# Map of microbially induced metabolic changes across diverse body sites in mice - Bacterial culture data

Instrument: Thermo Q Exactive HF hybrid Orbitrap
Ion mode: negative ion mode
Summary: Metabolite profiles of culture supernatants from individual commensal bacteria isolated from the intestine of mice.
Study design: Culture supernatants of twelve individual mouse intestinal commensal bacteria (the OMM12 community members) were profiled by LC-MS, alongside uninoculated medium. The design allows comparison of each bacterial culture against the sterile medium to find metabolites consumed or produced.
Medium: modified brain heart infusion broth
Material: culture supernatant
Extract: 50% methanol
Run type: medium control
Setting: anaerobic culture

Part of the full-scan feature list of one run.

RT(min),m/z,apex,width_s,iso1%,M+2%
3.96,184.072,4.5e4,7,-,-
3.96,216.087,3.3e4,7,-,-
3.96,229.118,1.2e4,11,-,-
3.98,187.071,6.4e4,10,10,-
3.98,146.982,1.5e4,26,-,-
3.99,265.146,7.8e4,4,13,-
3.99,113.035,4.8e4,10,-,-
3.99,143.045,2.7e4,8,-,-
3.99,238.032,1.6e4,7,-,-
3.99,278.827,1.4e4,19,-,-
3.99,264.086,1.2e4,5,-,-
3.99,453.270,1.0e4,10,-,-
4.00,162.838,2.5e4,33,-,-
4.00,184.061,2.0e4,7,-,-
4.00,89.040,1.7e4,7,-,-
4.00,201.037,1.5e4,21,-,-
4.00,100.952,1.2e4,7,-,-
4.01,146.045,4.2e4,7,-,-
4.01,292.081,2.2e4,6,-,-
4.01,248.058,1.8e4,5,-,-
4.01,247.107,1.7e4,7,-,-
4.01,477.101,1.3e4,7,-,-
4.01,102.056,1.1e4,7,-,-
4.03,246.846,2.7e4,5,-,-
4.03,244.849,2.6e4,6,-,-
4.03,255.821,1.8e4,7,-,-
4.03,257.818,1.6e4,6,-,-
4.03,145.061,1.3e4,6,-,-
4.03,285.063,1.0e4,8,-,-
4.04,295.092,1.0e5,7,12,-
4.04,312.191,4.8e4,15,17,-
4.04,193.815,2.9e4,9,-,-
4.04,184.934,2.1e4,40,-,-
4.04,380.712,1.6e4,7,-,-
4.04,310.095,1.4e4,6,-,-
4.04,289.742,1.3e4,9,-,-
4.04,352.150,1.3e4,12,-,-
4.04,320.124,1.2e4,8,-,-
4.04,334.103,1.1e4,7,-,-
4.05,201.801,6.5e4,9,-,-
4.05,387.164,4.9e4,7,20,-
4.05,257.113,3.0e4,6,-,-
4.05,183.040,2.9e4,6,-,-
4.05,219.076,2.5e4,7,-,-
4.05,136.862,1.6e4,18,-,-
4.05,287.745,1.4e4,10,-,-
4.05,275.064,1.4e4,5,-,-
4.05,292.092,1.3e4,5,-,-
4.05,139.051,1.0e4,6,-,-
4.06,107.025,3.0e4,9,-,-
4.06,244.081,2.4e4,6,-,-
4.06,387.139,1.8e4,7,-,-
4.07,227.103,9.0e4,6,10,-
4.10,157.050,1.2e4,12,-,-
4.11,243.819,1.0e5,13,-,-
4.11,249.807,5.5e4,14,-,-
4.11,201.087,2.8e4,16,-,-
4.11,121.051,1.5e4,4,-,-
4.11,188.055,1.4e4,12,-,-
4.11,439.218,1.2e4,9,-,-
4.12,321.063,4.3e4,8,-,-
4.12,339.896,3.0e4,34,-,-
4.12,182.990,1.4e4,3,-,-
4.12,443.641,1.4e4,4,-,-
4.12,242.854,1.3e4,7,-,-
4.12,309.069,1.3e4,7,-,-
4.12,239.827,1.1e4,13,-,-
4.13,318.736,8.8e4,7,-,-
4.13,212.038,5.3e4,5,-,-
4.13,245.816,1.5e4,8,-,-
4.13,439.254,1.1e4,8,-,-
4.14,226.829,9.2e4,7,-,-
4.14,295.065,8.0e4,7,11,-
4.14,132.900,6.5e4,14,-,-
4.14,266.826,6.1e4,4,-,-
4.14,421.144,5.4e4,6,15,-
4.14,222.076,4.4e4,5,-,-
4.14,311.097,4.2e4,17,-,-
4.14,226.801,3.5e4,26,-,-
4.14,299.113,3.1e4,7,-,-
4.14,198.022,2.9e4,5,-,-
4.14,226.799,2.2e4,15,-,-
4.14,168.066,2.2e4,8,-,-
4.14,89.009,2.0e4,7,-,-
4.14,309.173,1.7e4,6,-,-
4.14,351.706,1.5e4,5,-,-
4.14,402.139,1.3e4,5,-,-
4.14,227.829,1.3e4,5,-,-
4.14,185.844,1.3e4,14,-,-
4.14,236.894,1.2e4,14,-,-
4.14,214.934,1.2e4,20,-,-
4.14,329.107,1.1e4,12,-,-
4.14,172.985,1.0e4,36,-,-
4.15,482.113,1.2e4,8,-,-
4.15,215.103,1.1e4,8,-,-
4.16,213.087,3.6e4,6,-,-
4.16,293.178,2.7e4,7,-,-
4.16,197.092,2.6e4,6,-,-
4.16,178.919,1.2e4,37,-,-
4.17,182.009,1.3e4,8,-,-
4.20,255.071,8.6e4,16,8,-
4.20,155.906,6.6e4,13,-,-
4.20,148.043,6.5e4,5,-,-
4.20,494.176,1.0e4,4,-,-
4.20,253.848,1.0e4,10,-,-
4.21,391.134,9.6e4,6,19,-
4.21,85.029,8.4e4,14,-,-
4.21,191.049,8.0e4,5,-,-
4.21,266.826,7.1e4,4,-,-
4.21,265.146,7.0e4,6,10,-
4.21,319.982,6.3e4,14,-,-
4.21,409.144,5.4e4,6,16,-
4.21,182.873,4.6e4,12,-,-
4.21,424.029,4.0e4,11,-,-
4.21,125.024,3.9e4,14,-,-
4.21,328.186,3.4e4,6,-,-
4.21,341.893,3.3e4,16,-,-
4.21,371.111,3.2e4,4,-,-
4.21,412.171,3.1e4,6,-,-
4.21,314.113,2.9e4,6,-,-
4.21,141.066,2.7e4,6,-,-
4.21,362.902,1.3e4,16,-,-
4.21,243.014,1.2e4,7,-,-
4.21,445.209,1.1e4,4,-,-
4.21,201.926,1.1e4,10,-,-
4.21,189.039,1.0e4,4,-,-
4.21,230.012,1.0e4,6,-,-
4.22,253.043,5.2e4,8,-,-
4.22,349.932,3.6e4,8,-,-
4.22,335.001,3.5e4,14,27,-
4.22,137.891,3.4e4,16,-,-
4.22,238.020,2.9e4,4,-,-
4.22,197.066,2.4e4,11,-,-
4.22,284.980,2.3e4,6,-,-
4.22,200.880,1.6e4,11,-,-
4.22,98.949,1.5e4,14,-,-
4.22,350.107,1.3e4,14,-,-
4.22,167.836,1.2e4,20,-,-
4.22,424.162,1.1e4,4,-,-
4.22,508.248,1.1e4,6,-,-
4.22,335.996,1.1e4,15,-,-
4.23,388.186,5.4e4,7,24,52
4.23,273.977,5.3e4,16,-,-
4.23,303.919,4.7e4,31,-,-
4.23,203.905,4.6e4,9,-,-
4.23,151.060,3.8e4,9,-,-
4.23,293.047,3.7e4,10,-,-
4.23,208.060,2.8e4,8,-,-
4.23,259.900,2.1e4,9,-,-
4.23,277.972,1.9e4,20,-,-
4.23,291.097,1.9e4,6,-,-
4.23,324.839,1.8e4,6,-,-
4.23,301.833,1.7e4,13,-,-
4.23,266.075,1.6e4,18,-,-
4.23,292.054,1.6e4,7,-,-
4.23,411.223,1.5e4,7,-,-
4.23,207.050,1.2e4,10,-,-
4.23,97.968,1.2e4,10,-,-
4.23,207.038,1.2e4,8,-,-
4.23,197.886,1.1e4,3,-,-
4.23,301.068,1.1e4,14,-,-
4.23,115.039,1.0e4,16,-,-
4.23,244.908,1.0e4,11,-,-
4.24,305.086,9.5e4,8,-,-
4.24,313.868,7.5e4,9,-,-
4.24,238.038,7.1e4,9,-,-
4.24,263.016,6.7e4,7,-,-
4.24,232.931,6.6e4,69,-,-
4.24,376.163,6.3e4,10,20,-
4.24,186.903,6.3e4,12,-,-
4.24,274.857,5.4e4,8,-,-
4.24,229.860,4.6e4,6,-,-
4.24,206.853,3.9e4,10,-,-
4.24,390.102,3.6e4,7,-,-
4.24,305.916,2.9e4,30,-,-
4.24,287.087,2.7e4,8,-,-
4.24,179.879,2.3e4,10,-,-
4.24,201.051,2.3e4,8,-,-
4.24,285.839,1.9e4,7,-,-
4.24,262.833,1.9e4,10,-,-
4.24,213.123,1.9e4,10,-,-
4.24,388.123,1.7e4,4,-,-
4.24,343.060,1.6e4,6,-,-
4.24,268.821,1.6e4,5,-,-
4.24,159.915,1.4e4,11,-,-
4.24,392.981,1.4e4,12,-,-
4.24,399.169,1.3e4,6,-,-
4.24,171.885,1.3e4,8,-,-
4.24,216.882,1.3e4,6,-,-
4.24,248.858,1.1e4,8,-,-
4.24,208.851,1.1e4,8,-,-
4.24,125.962,1.1e4,11,-,-
4.24,315.864,1.1e4,7,-,-
4.24,408.914,1.0e4,5,-,-
4.25,142.913,4.2e4,14,-,-
4.25,89.040,2.6e4,12,-,-
4.25,183.847,1.9e4,14,-,-
4.25,121.913,1.9e4,14,-,-
4.25,343.081,1.9e4,11,-,-
4.25,97.029,1.7e4,14,-,-
4.25,271.091,1.6e4,14,-,-
4.25,100.952,1.5e4,20,-,-
4.25,201.876,1.2e4,11,-,-
4.25,267.943,1.2e4,18,-,-
4.25,169.833,1.1e4,18,-,-
4.25,194.988,1.1e4,6,-,-
4.26,341.063,5.7e4,7,-,-
4.26,290.862,5.5e4,12,-,-
4.26,88.040,4.3e4,6,-,-
4.26,131.046,3.5e4,6,-,-
4.26,95.013,3.1e4,15,-,-
4.26,251.851,2.9e4,11,-,-
4.26,301.103,2.7e4,6,-,-
4.26,292.859,1.8e4,13,-,-
4.26,393.186,1.6e4,8,-,-
4.26,385.908,1.6e4,10,-,-
4.26,113.988,1.5e4,44,-,-
4.26,260.112,1.4e4,6,-,-
4.26,468.098,1.4e4,6,-,-
4.26,343.890,1.2e4,25,-,-
4.26,107.034,1.1e4,14,-,-
4.26,328.923,1.1e4,13,-,-
4.27,326.926,3.2e4,12,-,-
4.27,179.011,2.9e4,8,-,-
4.27,89.009,2.1e4,13,-,-
4.27,332.004,1.7e4,13,-,-
4.27,313.175,1.5e4,8,-,-
4.27,129.936,1.4e4,27,-,-
4.27,181.062,1.3e4,11,-,-
4.27,395.117,1.3e4,7,-,-
4.27,100.915,1.1e4,12,-,-
4.28,218.032,4.8e4,12,-,-
4.28,308.097,3.1e4,18,-,-
4.28,311.108,2.8e4,6,-,-
4.28,520.249,1.9e4,8,-,-
4.28,239.996,1.7e4,8,-,-
4.28,412.029,1.7e4,9,-,-
4.28,378.160,1.7e4,10,-,-
4.28,440.111,1.4e4,8,-,-
4.28,120.038,1.3e4,18,-,-
4.28,282.082,1.2e4,15,-,-
4.28,99.045,1.0e4,17,-,-
4.28,186.953,1.0e4,20,-,-
4.29,229.951,8.8e4,23,-,-
4.29,366.107,4.5e4,13,14,-
4.29,225.913,4.5e4,27,-,-
4.29,157.871,4.4e4,26,-,-
4.29,85.999,3.9e4,19,-,-
4.29,212.055,2.4e4,6,-,-
4.29,279.980,2.2e4,12,-,-
4.29,425.202,1.9e4,10,-,-
4.29,139.039,1.8e4,5,-,-
4.29,279.983,1.6e4,12,-,-
4.29,183.029,1.5e4,6,-,-
4.29,95.050,1.4e4,5,-,-
4.29,374.129,1.2e4,28,-,-
4.29,230.951,1.0e4,22,-,-
4.30,118.924,8.9e4,27,-,-
4.30,309.118,5.0e4,7,13,-
4.30,249.807,3.6e4,8,-,-
4.30,168.989,3.5e4,4,-,-
4.30,155.951,3.1e4,22,-,-
4.30,139.002,3.0e4,3,-,-
4.30,212.978,2.9e4,4,-,-
4.30,144.959,2.8e4,29,-,-
4.30,241.972,2.7e4,22,-,-
4.30,202.071,2.5e4,7,-,-
4.30,104.953,1.6e4,24,-,-
4.30,452.151,1.6e4,6,-,-
4.30,126.952,1.4e4,5,-,-
4.30,101.924,1.2e4,32,-,-
4.30,257.982,1.1e4,20,-,-
4.31,117.928,9.8e4,111,7,-
4.31,244.967,4.9e4,31,-,-
4.31,100.926,4.8e4,44,-,-
4.31,461.107,4.1e4,6,26,-
4.31,114.933,4.1e4,106,-,-
4.31,102.956,4.1e4,42,-,-
4.31,270.941,3.3e4,40,-,-
4.31,214.071,3.1e4,7,-,-
4.31,151.996,2.4e4,34,-,-
4.31,276.076,1.9e4,13,-,-
4.31,101.941,1.8e4,34,-,-
4.31,283.128,1.5e4,13,-,-
4.31,245.113,1.1e4,5,-,-
4.31,247.042,1.0e4,16,-,-
4.31,325.071,1.0e4,7,-,-
4.32,128.959,8.0e4,44,-,-
4.32,79.957,1.6e4,10,-,-
4.32,172.946,1.6e4,42,-,-
4.32,157.930,1.6e4,56,-,-
4.32,110.933,1.1e4,107,-,-
4.34,313.091,7.0e4,6,-,-
4.34,198.087,4.0e4,7,-,-
4.34,366.012,3.4e4,7,-,-
4.34,394.000,2.7e4,7,-,-
4.34,390.868,2.2e4,32,26,-
4.34,421.031,1.7e4,7,-,-
4.34,173.962,1.4e4,36,-,-
4.34,124.954,1.3e4,24,-,-
4.34,212.936,1.3e4,14,-,-
4.34,197.042,1.2e4,9,-,-
4.34,181.939,1.1e4,40,-,-
4.34,189.931,1.1e4,30,-,-
4.34,224.936,1.1e4,40,-,-
4.34,412.018,1.1e4,7,-,-
4.35,165.018,8.4e4,10,-,-
4.35,329.083,3.6e4,9,-,-
4.35,368.107,2.9e4,12,-,-
4.35,454.136,2.7e4,8,-,-
4.35,145.931,2.3e4,26,-,-
4.35,97.931,2.0e4,43,-,-
4.35,180.972,1.4e4,19,-,-
4.35,342.104,1.4e4,9,-,-
4.35,407.015,1.2e4,6,-,-
4.35,245.077,1.1e4,10,-,-
4.36,496.177,5.0e4,5,24,-
4.36,121.029,3.6e4,7,-,-
4.36,237.039,3.1e4,5,-,-
4.36,259.128,2.6e4,9,-,-
4.36,136.862,1.8e4,11,-,-
4.36,175.957,1.1e4,13,-,-
4.37,249.807,4.1e4,3,-,-
4.37,200.055,1.7e4,5,-,-
4.37,83.930,1.2e4,24,-,-
4.38,314.098,8.3e4,7,11,-
4.38,146.045,7.9e4,9,-,-
4.38,297.069,7.9e4,7,11,-
4.38,425.239,6.7e4,8,18,-
4.38,300.097,6.4e4,5,-,-
4.38,459.171,3.0e4,5,-,-
4.38,329.006,2.8e4,7,-,-
4.38,336.080,2.7e4,7,-,-
4.38,514.187,1.4e4,5,-,-
4.38,251.064,1.2e4,5,-,-
4.38,207.050,1.0e4,10,-,-
4.39,160.061,7.9e4,8,-,-
4.39,185.949,5.2e4,55,-,-
4.39,298.128,4.0e4,5,-,-
4.39,157.871,4.0e4,5,-,-
4.39,372.158,4.0e4,5,-,-
4.39,283.067,3.3e4,6,-,-
4.39,170.045,3.2e4,23,-,-
4.39,187.041,2.5e4,26,-,-
4.39,265.058,1.5e4,7,-,-
4.39,287.040,1.5e4,6,-,-
4.39,297.078,1.2e4,13,-,-
4.40,277.072,8.4e4,13,-,-
4.40,249.807,3.1e4,17,-,-
4.41,374.170,2.1e4,5,-,-
4.41,161.997,1.6e4,13,-,-
4.41,238.128,1.0e4,15,-,-
4.41,195.106,1.0e4,17,-,-
4.42,192.033,1.0e5,5,6,-
4.42,243.061,5.9e4,8,12,-
4.42,181.036,1.6e4,5,-,-
4.42,316.897,1.3e4,6,-,-
4.42,171.029,1.1e4,5,-,-
4.44,92.025,4.7e4,5,-,-
4.44,203.018,4.5e4,6,-,-
4.44,162.982,2.6e4,11,-,-
4.44,226.082,1.8e4,6,-,-
4.44,171.007,1.6e4,5,-,-
4.44,118.992,1.4e4,2,-,-
4.45,136.028,4.6e4,6,-,-
4.45,220.046,1.8e4,6,-,-
4.45,234.955,1.7e4,5,-,-
4.45,158.045,1.6e4,8,-,-
4.45,190.071,1.5e4,8,-,-
4.45,114.055,1.0e4,6,-,-
4.46,362.147,7.7e4,6,17,34
4.46,411.186,5.0e4,5,23,-
4.46,389.166,3.0e4,5,-,-
4.46,89.040,1.7e4,15,-,-
4.46,426.095,1.7e4,5,-,-
4.46,394.158,1.3e4,5,-,-
4.47,568.296,1.7e4,4,-,-
4.48,483.244,1.8e4,4,-,-
4.49,157.871,3.8e4,3,-,-
4.49,118.926,2.3e4,98,-,-
4.49,312.074,1.1e4,6,-,-
4.51,144.029,7.2e4,6,-,-
4.51,322.103,2.9e4,6,16,-
4.51,199.108,2.6e4,9,-,-
4.51,159.029,1.9e4,6,-,-
4.51,306.093,1.8e4,31,-,-
4.51,361.114,1.3e4,6,-,-
4.52,136.909,1.5e4,24,-,-
4.53,220.813,1.0e5,8,-,-
4.53,141.959,1.3e4,24,-,-
4.53,250.071,1.1e4,4,-,-
4.54,185.949,6.5e4,9,-,-
4.54,369.114,3.5e4,30,-,-
4.54,222.810,3.2e4,15,-,-
4.54,269.853,2.1e4,20,-,-
4.54,188.932,1.9e4,25,-,-
4.54,443.190,1.7e4,7,-,-
4.54,229.938,1.3e4,27,-,-
4.55,84.990,8.8e4,41,-,-
4.55,102.948,6.0e4,25,-,-
